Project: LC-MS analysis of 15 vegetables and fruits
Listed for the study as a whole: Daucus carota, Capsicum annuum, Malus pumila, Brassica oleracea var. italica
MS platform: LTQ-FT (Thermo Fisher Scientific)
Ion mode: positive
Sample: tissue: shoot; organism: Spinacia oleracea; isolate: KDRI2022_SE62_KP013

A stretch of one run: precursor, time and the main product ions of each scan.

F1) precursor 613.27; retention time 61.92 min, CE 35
weak, ≤ 5 %	285.19 / 312.06 / 325.10 / 337.15 / 442.33 / 459.19 / 567.24 / 571.18 / 577.34 / 581.21 / 585.21
medium, 5–20 %	311.09 / 430.19 / 450.32 / 478.13
strong, 20–50 %	449.20 / 460.19 / 476.20 / 477.13 / 490.25
very strong, > 50 %	448.18 / 595.22

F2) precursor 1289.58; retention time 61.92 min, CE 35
strong, 20–50 %	880.26 / 1038.41
very strong, > 50 %	479.25 / 691.05 / 1128.17 / 1198.45 / 1258.50 / 1271.33

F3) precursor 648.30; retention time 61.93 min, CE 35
weak, ≤ 5 %	451.32 / 479.25 / 491.24 / 492.16 / 493.23 / 523.12 / 524.17 / 598.27 / 613.58
medium, 5–20 %	525.17 / 614.38
strong, 20–50 %	615.49
very strong, > 50 %	616.23

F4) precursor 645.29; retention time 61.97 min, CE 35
weak, ≤ 5 %	299.17 / 448.17 / 460.28 / 480.19 / 490.25 / 492.19 / 595.31
medium, 5–20 %	522.19
very strong, > 50 %	613.16

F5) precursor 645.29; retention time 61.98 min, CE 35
weak, ≤ 5 %	448.25 / 449.20 / 490.25 / 491.20 / 493.28 / 522.15 / 596.35
medium, 5–20 %	523.20
very strong, > 50 %	614.12

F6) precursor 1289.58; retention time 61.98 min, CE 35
medium, 5–20 %	1126.33
strong, 20–50 %	505.42 / 614.57 / 643.26 / 645.49 / 1074.06 / 1110.65 / 1243.95 / 1255.72 / 1256.81 / 1270.50 / 1289.80
very strong, > 50 %	594.51 / 1026.53 / 1065.61 / 1123.37

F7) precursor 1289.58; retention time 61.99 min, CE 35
strong, 20–50 %	1100.36 / 1194.77
very strong, > 50 %	894.21 / 1112.78

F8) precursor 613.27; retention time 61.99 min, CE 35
weak, ≤ 5 %	255.16 / 284.08 / 285.21 / 312.00 / 325.20 / 337.16 / 442.25 / 491.24 / 571.24 / 577.31 / 581.13 / 585.28
medium, 5–20 %	311.13 / 430.19 / 450.30 / 478.26 / 567.27
strong, 20–50 %	449.22 / 460.18 / 476.21 / 477.14 / 490.18
very strong, > 50 %	448.19 / 595.24

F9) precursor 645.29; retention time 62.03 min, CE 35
weak, ≤ 5 %	299.15 / 448.21 / 460.30 / 476.25 / 477.25 / 490.25 / 492.17 / 595.26
medium, 5–20 %	522.18
very strong, > 50 %	613.22

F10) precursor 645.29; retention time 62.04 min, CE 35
weak, ≤ 5 %	448.18 / 449.22 / 461.17 / 477.17 / 478.11 / 490.28 / 491.22 / 493.32 / 522.15 / 596.28
medium, 5–20 %	523.16 / 613.40
very strong, > 50 %	614.24

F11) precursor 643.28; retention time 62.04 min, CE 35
weak, ≤ 5 %	325.22 / 347.26 / 448.12 / 478.26 / 480.46 / 490.13 / 492.31 / 502.11 / 503.11 / 520.31 / 533.24 / 593.33 / 597.38 / 609.93 / 613.28 / 615.23
strong, 20–50 %	611.17
very strong, > 50 %	504.31 / 522.33 / 625.20

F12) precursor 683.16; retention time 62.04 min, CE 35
weak, ≤ 5 %	260.08 / 273.11 / 281.11 / 301.04 / 316.01 / 345.14 / 353.10 / 361.08
medium, 5–20 %	298.07 / 315.09
strong, 20–50 %	651.17
very strong, > 50 %	331.06

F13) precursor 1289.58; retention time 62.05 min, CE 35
strong, 20–50 %	641.26 / 966.31
very strong, > 50 %	571.52 / 778.52 / 1133.25 / 1272.22

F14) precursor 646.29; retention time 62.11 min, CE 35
weak, ≤ 5 %	299.11 / 448.19 / 449.23 / 477.13 / 478.16 / 490.18 / 491.18 / 492.35 / 493.31 / 522.16 / 596.11 / 628.27
medium, 5–20 %	523.18
strong, 20–50 %	613.41
very strong, > 50 %	614.22

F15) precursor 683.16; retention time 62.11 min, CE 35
weak, ≤ 5 %	260.12 / 270.09 / 273.11 / 281.04 / 297.18 / 298.02 / 299.16 / 316.04 / 353.01
medium, 5–20 %	315.02 / 651.20
very strong, > 50 %	331.03

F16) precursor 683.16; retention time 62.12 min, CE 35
weak, ≤ 5 %	260.02 / 270.08 / 273.02 / 281.04 / 297.02 / 298.07 / 299.07 / 317.11 / 353.03 / 652.25
medium, 5–20 %	315.09 / 316.09 / 651.19
strong, 20–50 %	332.07
very strong, > 50 %	331.08

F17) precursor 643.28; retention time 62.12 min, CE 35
weak, ≤ 5 %	478.31 / 480.08 / 490.16 / 520.31 / 593.21 / 597.26
strong, 20–50 %	611.17
very strong, > 50 %	504.25 / 522.24 / 625.12

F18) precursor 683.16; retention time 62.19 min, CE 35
weak, ≤ 5 %	260.03 / 270.09 / 273.12 / 281.08 / 301.10 / 316.07 / 353.02 / 651.28
medium, 5–20 %	298.07 / 315.06
very strong, > 50 %	331.03

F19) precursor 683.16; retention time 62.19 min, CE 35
weak, ≤ 5 %	260.07 / 270.05 / 273.07 / 280.99 / 298.06 / 299.02 / 317.14 / 354.00 / 651.23
medium, 5–20 %	315.05 / 316.07 / 353.02
strong, 20–50 %	332.10
very strong, > 50 %	331.10

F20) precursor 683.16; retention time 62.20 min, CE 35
weak, ≤ 5 %	260.00 / 261.11 / 262.13 / 270.08 / 271.03 / 273.09 / 275.05 / 280.99 / 282.07 / 283.10 / 300.06 / 301.10 / 318.08 / 335.12 / 352.93 / 355.11 / 492.11 / 667.49
medium, 5–20 %	298.11 / 299.12 / 315.11 / 316.03 / 317.10 / 354.00 / 652.25 / 653.28
strong, 20–50 %	509.29
very strong, > 50 %	331.10 / 332.07 / 333.05

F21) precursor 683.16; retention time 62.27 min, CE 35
weak, ≤ 5 %	260.16 / 273.08 / 281.04 / 298.05 / 299.16 / 317.13 / 335.06 / 352.98 / 354.03 / 651.19
medium, 5–20 %	315.11 / 316.08
strong, 20–50 %	332.03
very strong, > 50 %	331.09

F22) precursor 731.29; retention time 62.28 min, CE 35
weak, ≤ 5 %	299.26 / 385.15 / 445.15 / 448.17 / 460.16 / 562.24 / 563.06 / 564.24 / 595.25 / 610.33 / 613.19 / 645.26 / 681.17 / 687.19 / 713.27
medium, 5–20 %	576.17 / 609.24 / 655.21
strong, 20–50 %	608.19
very strong, > 50 %	699.15

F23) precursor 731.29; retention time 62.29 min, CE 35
weak, ≤ 5 %	299.22 / 385.19 / 445.12 / 564.25 / 577.20 / 595.23 / 609.20 / 613.27 / 645.26 / 656.27 / 681.24 / 687.20 / 713.18
medium, 5–20 %	576.21 / 655.23
strong, 20–50 %	608.18 / 700.20
very strong, > 50 %	699.22

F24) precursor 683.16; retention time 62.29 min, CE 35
weak, ≤ 5 %	260.02 / 261.00 / 262.05 / 270.13 / 271.16 / 272.10 / 273.14 / 274.14 / 281.12 / 282.06 / 297.07 / 300.08 / 301.01 / 318.18 / 335.98 / 353.04 / 355.11 / 492.26 / 652.20 / 653.31 / 667.29
medium, 5–20 %	298.01 / 299.07 / 315.09 / 316.08 / 317.04 / 354.04 / 509.22
strong, 20–50 %	333.12
very strong, > 50 %	331.09 / 332.10

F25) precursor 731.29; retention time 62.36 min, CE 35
weak, ≤ 5 %	299.19 / 385.11 / 445.19 / 460.27 / 562.21 / 563.12 / 564.28 / 595.26 / 609.22 / 613.18 / 645.14 / 681.32 / 687.24 / 713.34
medium, 5–20 %	576.28 / 655.23
strong, 20–50 %	608.16
very strong, > 50 %	699.16

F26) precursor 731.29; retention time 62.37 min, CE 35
weak, ≤ 5 %	299.20 / 385.13 / 445.19 / 563.25 / 564.23 / 577.22 / 595.25 / 609.22 / 613.25 / 645.22 / 655.22 / 656.25 / 681.21 / 687.23
medium, 5–20 %	576.24
strong, 20–50 %	608.19 / 700.21
very strong, > 50 %	699.21

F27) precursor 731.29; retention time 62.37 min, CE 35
weak, ≤ 5 %	299.24 / 300.21 / 446.24 / 461.22 / 564.20 / 565.23 / 576.18 / 578.30 / 596.27 / 608.17 / 614.26 / 615.35 / 646.24 / 647.30 / 657.20 / 682.23 / 683.28 / 688.18 / 714.21
medium, 5–20 %	577.19 / 609.15 / 610.22 / 656.10
strong, 20–50 %	701.21
very strong, > 50 %	700.19

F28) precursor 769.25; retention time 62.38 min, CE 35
weak, ≤ 5 %	649.33 / 651.32 / 665.21 / 719.21 / 725.90
medium, 5–20 %	751.19
strong, 20–50 %	683.23 / 693.29 / 737.18
very strong, > 50 %	725.23

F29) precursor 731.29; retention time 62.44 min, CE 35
weak, ≤ 5 %	299.22 / 385.15 / 445.16 / 563.14 / 564.20 / 595.23 / 609.31 / 613.24 / 645.22 / 681.20 / 687.06
medium, 5–20 %	576.15 / 655.34
strong, 20–50 %	608.15
very strong, > 50 %	699.17

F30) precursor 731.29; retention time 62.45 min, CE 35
weak, ≤ 5 %	299.18 / 385.13 / 445.15 / 448.24 / 460.24 / 564.21 / 577.23 / 595.28 / 609.20 / 613.28 / 614.36 / 645.23 / 656.22 / 681.26 / 682.27 / 687.16 / 713.17
medium, 5–20 %	576.21 / 655.24
strong, 20–50 %	608.19 / 700.20
very strong, > 50 %	699.23

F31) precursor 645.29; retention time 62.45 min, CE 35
weak, ≤ 5 %	371.19 / 472.27 / 490.18 / 492.26 / 522.25 / 567.35 / 599.41 / 601.13
strong, 20–50 %	595.27
very strong, > 50 %	613.14 / 627.17

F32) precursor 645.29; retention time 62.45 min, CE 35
weak, ≤ 5 %	473.26 / 491.23 / 493.31 / 505.16 / 523.19 / 600.21 / 602.30
medium, 5–20 %	568.22 / 595.75
strong, 20–50 %	596.38
very strong, > 50 %	614.12 / 628.18

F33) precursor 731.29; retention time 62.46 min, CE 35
weak, ≤ 5 %	299.19 / 300.12 / 446.17 / 564.24 / 576.32 / 578.20 / 596.29 / 608.34 / 610.18 / 614.26 / 646.22 / 657.25 / 682.27 / 688.15 / 714.18
medium, 5–20 %	577.20 / 609.21 / 656.27 / 701.17
very strong, > 50 %	700.17

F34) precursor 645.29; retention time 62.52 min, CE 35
weak, ≤ 5 %	371.11 / 472.24 / 504.24 / 522.19 / 599.28
medium, 5–20 %	567.39
very strong, > 50 %	595.22 / 613.16 / 627.16

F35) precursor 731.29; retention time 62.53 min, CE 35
weak, ≤ 5 %	299.17 / 300.24 / 446.22 / 563.21 / 564.32 / 565.18 / 576.13 / 577.24 / 596.47 / 597.31 / 608.33 / 614.34 / 615.25 / 646.34 / 647.34 / 656.24 / 682.23 / 683.31 / 689.26 / 699.44
medium, 5–20 %	578.22 / 609.25 / 610.18 / 657.33
strong, 20–50 %	700.26
very strong, > 50 %	701.21

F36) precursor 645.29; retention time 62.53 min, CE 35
weak, ≤ 5 %	372.30 / 472.46 / 473.40 / 493.26 / 523.30 / 600.23 / 610.34
medium, 5–20 %	568.27 / 595.47 / 613.34
very strong, > 50 %	596.31 / 614.19 / 628.10

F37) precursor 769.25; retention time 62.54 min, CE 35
weak, ≤ 5 %	649.21 / 665.28 / 719.22
medium, 5–20 %	651.26 / 751.32
strong, 20–50 %	683.22 / 693.22
very strong, > 50 %	725.26 / 737.13

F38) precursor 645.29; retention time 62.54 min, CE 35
weak, ≤ 5 %	372.02 / 373.02 / 474.34 / 479.40 / 485.41 / 490.29 / 491.27 / 492.30 / 506.18 / 523.36 / 524.26 / 553.31 / 567.07 / 568.60 / 595.18 / 595.85 / 601.24 / 613.16 / 614.05 / 627.27
medium, 5–20 %	569.36
very strong, > 50 %	597.25 / 615.21 / 629.21

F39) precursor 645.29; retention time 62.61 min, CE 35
weak, ≤ 5 %	371.16 / 472.31 / 490.08 / 504.20 / 522.16 / 599.26 / 609.29
medium, 5–20 %	567.33
very strong, > 50 %	595.24 / 613.12 / 627.17

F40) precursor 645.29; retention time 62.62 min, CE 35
weak, ≤ 5 %	370.93 / 473.29 / 523.24 / 567.50 / 578.30 / 599.88 / 600.50
medium, 5–20 %	568.40 / 595.43 / 613.26
strong, 20–50 %	627.53
very strong, > 50 %	596.31 / 614.29 / 628.21
